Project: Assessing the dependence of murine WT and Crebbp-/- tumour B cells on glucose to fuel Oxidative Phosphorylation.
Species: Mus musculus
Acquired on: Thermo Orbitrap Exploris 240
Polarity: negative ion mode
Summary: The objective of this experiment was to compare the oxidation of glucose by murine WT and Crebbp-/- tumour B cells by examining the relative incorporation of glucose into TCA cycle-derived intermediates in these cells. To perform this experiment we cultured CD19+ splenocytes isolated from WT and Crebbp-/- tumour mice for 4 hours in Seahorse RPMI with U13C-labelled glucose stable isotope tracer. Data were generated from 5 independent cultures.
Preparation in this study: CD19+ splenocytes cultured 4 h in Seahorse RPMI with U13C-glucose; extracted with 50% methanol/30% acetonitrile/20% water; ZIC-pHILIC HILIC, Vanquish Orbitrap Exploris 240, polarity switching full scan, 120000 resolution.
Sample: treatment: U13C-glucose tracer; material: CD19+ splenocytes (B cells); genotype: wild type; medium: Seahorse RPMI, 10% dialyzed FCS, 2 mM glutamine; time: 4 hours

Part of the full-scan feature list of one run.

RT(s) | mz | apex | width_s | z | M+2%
542 | 361.007 | 9.6e4 | 7 | - | -
542 | 399.940 | 6.7e4 | 7 | - | -
542 | 536.082 | 6.3e4 | 6 | - | -
542 | 503.999 | 5.8e4 | 7 | - | -
542 | 380.952 | 5.8e4 | 6 | - | -
542 | 622.997 | 5.6e4 | 4 | - | -
542 | 321.963 | 5.4e4 | 7 | - | -
542 | 177.040 | 4.6e4 | 13 | - | -
542 | 402.972 | 4.6e4 | 6 | - | -
542 | 503.961 | 4.6e4 | 5 | - | -
542 | 223.994 | 4.4e4 | 7 | - | -
542 | 487.996 | 4.2e4 | 5 | - | -
542 | 530.065 | 3.5e4 | 5 | - | -
542 | 244.119 | 3.4e4 | 5 | - | -
543 | 444.032 | 4.7e5 | 6 | - | -
543 | 272.883 | 3.9e5 | 6 | - | -
543 | 161.994 | 2.1e5 | 7 | - | -
543 | 318.978 | 2.0e5 | 6 | - | -
543 | 466.014 | 1.5e5 | 6 | - | -
543 | 459.997 | 1.5e5 | 6 | - | -
543 | 514.101 | 1.5e5 | 7 | - | -
543 | 492.119 | 1.4e5 | 6 | - | -
543 | 585.051 | 1.4e5 | 4 | - | -
543 | 340.960 | 1.3e5 | 7 | - | -
543 | 355.933 | 1.1e5 | 5 | - | -
543 | 422.050 | 1.1e5 | 6 | - | -
543 | 320.075 | 9.3e4 | 6 | - | -
543 | 296.966 | 9.2e4 | 5 | - | -
543 | 324.995 | 8.9e4 | 7 | - | -
543 | 481.979 | 7.9e4 | 5 | - | -
543 | 607.033 | 7.4e4 | 4 | - | -
543 | 633.138 | 7.0e4 | 5 | - | -
543 | 380.990 | 6.9e4 | 6 | - | -
543 | 655.120 | 6.7e4 | 5 | - | -
543 | 239.937 | 6.3e4 | 4 | - | -
543 | 726.071 | 6.3e4 | 4 | - | -
543 | 464.006 | 5.8e4 | 4 | - | -
543 | 601.015 | 5.0e4 | 4 | - | -
543 | 241.960 | 5.0e4 | 6 | - | -
543 | 485.988 | 5.0e4 | 4 | - | -
